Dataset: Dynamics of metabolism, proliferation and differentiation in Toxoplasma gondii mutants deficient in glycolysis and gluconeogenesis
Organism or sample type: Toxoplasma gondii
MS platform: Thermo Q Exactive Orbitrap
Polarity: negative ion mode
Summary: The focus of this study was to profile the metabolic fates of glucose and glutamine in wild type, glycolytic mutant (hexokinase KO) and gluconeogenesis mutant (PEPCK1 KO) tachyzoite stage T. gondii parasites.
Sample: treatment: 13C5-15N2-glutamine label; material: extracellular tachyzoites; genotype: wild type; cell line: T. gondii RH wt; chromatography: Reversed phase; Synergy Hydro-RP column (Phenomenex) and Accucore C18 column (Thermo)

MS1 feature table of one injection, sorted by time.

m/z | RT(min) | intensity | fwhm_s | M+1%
302.856 | 1.49 | 3.8e5 | 3 | -
674.886 | 1.49 | 3.3e5 | 2 | -
410.742 | 1.49 | 2.8e5 | 2 | -
540.751 | 1.49 | 2.6e5 | 2 | -
590.678 | 1.49 | 2.4e5 | 2 | -
332.855 | 1.49 | 2.2e5 | 2 | -
136.917 | 1.49 | 2.0e5 | 2 | -
580.649 | 1.49 | 1.8e5 | 2 | -
598.710 | 1.49 | 1.8e5 | 2 | -
532.720 | 1.49 | 3.4e5 | 1 | -
350.786 | 1.49 | 3.1e5 | 2 | -
616.090 | 1.49 | 2.3e5 | 2 | -
266.864 | 1.49 | 2.1e5 | 2 | -
272.843 | 1.50 | 3.3e5 | 3 | -
348.832 | 1.50 | 2.3e5 | 3 | -
841.215 | 1.50 | 3.7e5 | 3 | -
328.804 | 1.50 | 3.7e5 | 5 | -
322.056 | 1.50 | 3.6e5 | 5 | -
510.665 | 1.50 | 3.3e5 | 2 | -
282.842 | 1.50 | 3.0e5 | 2 | -
538.755 | 1.50 | 2.0e5 | 2 | -
340.782 | 1.50 | 3.9e5 | 3 | -
480.795 | 1.50 | 3.7e5 | 5 | -
392.751 | 1.50 | 3.6e5 | 5 | -
608.896 | 1.50 | 3.2e5 | 5 | -
244.877 | 1.50 | 3.2e5 | 3 | -
360.794 | 1.50 | 2.9e5 | 3 | -
458.651 | 1.50 | 2.8e5 | 1 | -
511.851 | 1.50 | 2.6e5 | 4 | -
770.745 | 1.50 | 2.5e5 | 4 | -
455.889 | 1.50 | 2.3e5 | 6 | -
405.962 | 1.50 | 2.3e5 | 2 | -
211.078 | 1.50 | 1.5e5 | 2 | -
118.930 | 1.51 | 3.8e5 | 2 | -
642.803 | 1.51 | 3.7e5 | 9 | -
300.884 | 1.51 | 3.3e5 | 4 | -
358.843 | 1.51 | 3.2e5 | 6 | -
548.129 | 1.51 | 3.2e5 | 2 | -
468.680 | 1.51 | 3.1e5 | 6 | -
422.747 | 1.51 | 3.0e5 | 5 | -
478.709 | 1.51 | 2.9e5 | 3 | -
550.937 | 1.51 | 2.7e5 | 5 | -
588.681 | 1.51 | 2.1e5 | 3 | -
474.761 | 1.51 | 3.9e5 | 4 | -
370.823 | 1.51 | 3.7e5 | 4 | -
520.693 | 1.51 | 3.4e5 | 2 | -
314.862 | 1.51 | 3.2e5 | 5 | -
488.738 | 1.51 | 3.2e5 | 4 | -
402.689 | 1.51 | 3.1e5 | 2 | -
428.782 | 1.51 | 3.1e5 | 3 | -
714.784 | 1.51 | 3.1e5 | 3 | -
354.759 | 1.51 | 3.0e5 | 3 | -
463.921 | 1.51 | 2.7e5 | 2 | -
672.799 | 1.51 | 2.7e5 | 2 | -
306.830 | 1.51 | 2.5e5 | 4 | -
586.595 | 1.51 | 2.0e5 | 1 | -
197.970 | 1.51 | 2.0e5 | 4 | -
529.886 | 1.51 | 2.0e5 | 2 | -
236.889 | 1.51 | 1.7e5 | 2 | -
512.662 | 1.52 | 3.9e5 | 6 | -
445.860 | 1.52 | 3.8e5 | 5 | -
522.691 | 1.52 | 2.9e5 | 2 | -
998.543 | 1.52 | 2.1e5 | 3 | -
530.722 | 1.52 | 3.9e5 | 3 | -
280.016 | 1.52 | 3.8e5 | 9 | -
470.767 | 1.52 | 3.5e5 | 5 | -
451.895 | 1.52 | 3.5e5 | 4 | -
504.958 | 1.52 | 2.8e5 | 5 | -
662.860 | 1.52 | 2.7e5 | 1 | -
164.908 | 1.52 | 2.5e5 | 4 | -
232.026 | 1.52 | 2.2e5 | 2 | -
350.765 | 1.53 | 3.2e5 | 2 | -
772.742 | 1.53 | 3.1e5 | 5 | -
232.897 | 1.53 | 3.0e5 | 4 | -
323.050 | 1.53 | 3.0e5 | 4 | -
622.872 | 1.53 | 2.5e5 | 2 | -
498.923 | 1.53 | 2.0e5 | 2 | -
430.779 | 1.53 | 3.8e5 | 3 | -
410.721 | 1.53 | 3.4e5 | 3 | -
417.902 | 1.53 | 3.4e5 | 4 | -
470.677 | 1.53 | 3.2e5 | 4 | -
227.077 | 1.53 | 3.1e5 | 4 | -
562.917 | 1.53 | 3.0e5 | 3 | -
564.914 | 1.53 | 3.0e5 | 5 | -
400.692 | 1.53 | 2.8e5 | 2 | -
670.802 | 1.53 | 2.8e5 | 2 | -
564.586 | 1.53 | 2.7e5 | 4 | -
862.895 | 1.53 | 2.3e5 | 2 | -
672.236 | 1.54 | 3.9e5 | 3 | -
712.787 | 1.54 | 3.9e5 | 3 | -
962.839 | 1.54 | 3.7e5 | 8 | -
446.119 | 1.54 | 3.6e5 | 3 | -
420.750 | 1.54 | 3.6e5 | 5 | -
552.888 | 1.54 | 3.5e5 | 5 | -
614.840 | 1.54 | 3.4e5 | 4 | -
600.818 | 1.54 | 3.3e5 | 4 | -
403.965 | 1.54 | 3.2e5 | 5 | -
386.197 | 1.54 | 3.1e5 | 2 | -
226.983 | 1.54 | 2.7e5 | 8 | -
506.627 | 1.54 | 2.6e5 | 3 | -
610.847 | 1.54 | 2.4e5 | 3 | -
181.965 | 1.54 | 2.2e5 | 1 | -
654.018 | 1.54 | 2.2e5 | 2 | -
357.021 | 1.54 | 2.1e5 | 2 | -
612.843 | 1.54 | 3.9e5 | 7 | -
652.832 | 1.54 | 3.8e5 | 6 | -
766.708 | 1.54 | 3.7e5 | 4 | -
665.957 | 1.54 | 3.3e5 | 6 | -
548.851 | 1.54 | 3.3e5 | 2 | -
994.549 | 1.54 | 3.2e5 | 2 | -
416.958 | 1.54 | 3.2e5 | 5 | -
739.036 | 1.54 | 3.1e5 | 4 | -
179.055 | 1.54 | 3.1e5 | 2 | -
475.861 | 1.54 | 2.9e5 | 4 | -
725.913 | 1.54 | 2.7e5 | 6 | -
804.937 | 1.54 | 2.7e5 | 5 | -
520.604 | 1.54 | 2.7e5 | 3 | -
538.100 | 1.54 | 2.2e5 | 2 | -
472.110 | 1.54 | 3.8e5 | 12 | -
631.061 | 1.54 | 3.4e5 | 5 | -
421.850 | 1.54 | 3.2e5 | 3 | -
359.944 | 1.54 | 3.2e5 | 4 | -
776.691 | 1.55 | 3.9e5 | 8 | -
556.882 | 1.55 | 3.9e5 | 5 | -
733.002 | 1.55 | 3.9e5 | 7 | -
344.731 | 1.55 | 3.7e5 | 2 | -
687.022 | 1.55 | 3.7e5 | 4 | -
411.150 | 1.55 | 3.7e5 | 3 | -
424.120 | 1.55 | 3.6e5 | 5 | -
590.835 | 1.55 | 3.5e5 | 9 | -
131.081 | 1.55 | 3.5e5 | 11 | -
848.918 | 1.55 | 3.3e5 | 11 | -
904.881 | 1.55 | 3.2e5 | 5 | -
226.816 | 1.55 | 3.1e5 | 8 | -
412.718 | 1.55 | 3.0e5 | 4 | -
473.863 | 1.55 | 2.5e5 | 2 | -
415.905 | 1.55 | 3.9e5 | 3 | -
523.791 | 1.55 | 3.8e5 | 6 | -
417.155 | 1.55 | 3.5e5 | 3 | -
681.078 | 1.55 | 3.5e5 | 13 | -
978.813 | 1.55 | 3.5e5 | 2 | -
746.979 | 1.55 | 3.4e5 | 4 | -
964.836 | 1.55 | 3.3e5 | 5 | -
219.056 | 1.55 | 3.2e5 | 6 | -
700.761 | 1.55 | 2.7e5 | 6 | -
376.168 | 1.55 | 2.6e5 | 4 | -
299.051 | 1.55 | 2.6e5 | 3 | -
741.034 | 1.55 | 2.3e5 | 2 | -
293.953 | 1.56 | 3.9e5 | 3 | -
503.819 | 1.56 | 3.9e5 | 9 | -
365.889 | 1.56 | 3.7e5 | 6 | -
846.921 | 1.56 | 3.5e5 | 6 | -
786.966 | 1.56 | 3.4e5 | 6 | -
574.569 | 1.56 | 3.3e5 | 7 | -
459.838 | 1.56 | 3.2e5 | 4 | -
647.983 | 1.56 | 3.1e5 | 2 | -
237.294 | 1.56 | 1.3e5 | 3 | -
209.021 | 1.56 | 4.0e5 | 11 | -
518.607 | 1.56 | 3.9e5 | 2 | -
288.769 | 1.56 | 3.8e5 | 7 | -
561.777 | 1.56 | 2.9e5 | 5 | -
473.923 | 1.56 | 2.7e5 | 6 | -
307.930 | 1.57 | 3.7e5 | 5 | -
409.871 | 1.57 | 3.6e5 | 6 | -
783.872 | 1.57 | 3.3e5 | 2 | -
458.651 | 1.57 | 2.8e5 | 7 | -
340.783 | 1.57 | 2.7e5 | 1 | -
371.125 | 1.57 | 2.5e5 | 2 | -
294.001 | 1.57 | 2.2e5 | 2 | -
178.006 | 1.57 | 3.8e5 | 5 | -
705.941 | 1.57 | 3.3e5 | 6 | -
664.768 | 1.57 | 3.1e5 | 9 | -
339.141 | 1.57 | 2.9e5 | 3 | -
712.787 | 1.57 | 2.7e5 | 3 | -
744.982 | 1.57 | 2.5e5 | 3 | -
748.975 | 1.57 | 1.8e5 | 2 | -
674.049 | 1.57 | 1.8e5 | 3 | -
629.064 | 1.58 | 4.0e5 | 7 | -
441.866 | 1.58 | 3.9e5 | 12 | -
342.734 | 1.58 | 3.9e5 | 1 | -
906.878 | 1.58 | 3.7e5 | 1 | -
351.912 | 1.58 | 3.5e5 | 4 | -
578.563 | 1.58 | 3.5e5 | 6 | -
463.834 | 1.58 | 3.4e5 | 4 | -
383.907 | 1.58 | 3.3e5 | 8 | -
388.760 | 1.58 | 3.3e5 | 10 | -
864.891 | 1.58 | 3.2e5 | 1 | -
588.886 | 1.58 | 3.0e5 | 8 | -
382.722 | 1.58 | 3.0e5 | 7 | -
271.984 | 1.58 | 3.0e5 | 2 | -
166.017 | 1.58 | 3.0e5 | 3 | -
559.781 | 1.58 | 2.8e5 | 7 | -
521.792 | 1.58 | 2.7e5 | 3 | -
794.662 | 1.58 | 2.5e5 | 2 | -
371.073 | 1.58 | 2.3e5 | 3 | -
467.829 | 1.58 | 3.7e5 | 4 | -
447.166 | 1.58 | 2.5e5 | 3 | -
511.851 | 1.58 | 2.3e5 | 2 | -
136.036 | 1.58 | 1.2e5 | 1 | -
586.030 | 1.58 | 3.8e5 | 9 | -
